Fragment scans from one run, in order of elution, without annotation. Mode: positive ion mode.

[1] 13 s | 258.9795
84.960:6 122.925:27 140.032:5 143.032:8 173.030:6 191.041:76 191.077:100 192.081:8 216.951:12 234.961:6

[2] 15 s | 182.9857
125.021:100

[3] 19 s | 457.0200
199.991:4 204.025:5 269.049:18 287.059:10 301.038:5 359.044:100 360.048:12

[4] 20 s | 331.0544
56.965:3 142.949:2 164.930:11 199.076:4 225.055:10 243.065:7 269.045:5 287.055:11 305.066:2 331.054:100

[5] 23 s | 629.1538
204.025:6 315.080:16 337.062:100 338.066:11

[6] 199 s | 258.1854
91.889:12 95.086:15 137.097:9 155.107:13 183.102:21 194.020:9 213.129:9 215.143:15 223.133:9 258.185:100

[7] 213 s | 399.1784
71.086:9 85.101:10 111.044:7 114.985:5 181.086:13 224.955:6 259.194:6 309.790:7 353.114:7 399.178:100

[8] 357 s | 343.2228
87.027:6 90.977:8 95.086:7 112.100:8 133.087:8 136.059:5 193.123:5 295.836:5 327.202:6 343.223:100

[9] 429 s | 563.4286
91.889:7 283.188:19 339.251:100 340.254:28 563.428:19

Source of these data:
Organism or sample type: Homo sapiens
Acquired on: Q Exactive
Study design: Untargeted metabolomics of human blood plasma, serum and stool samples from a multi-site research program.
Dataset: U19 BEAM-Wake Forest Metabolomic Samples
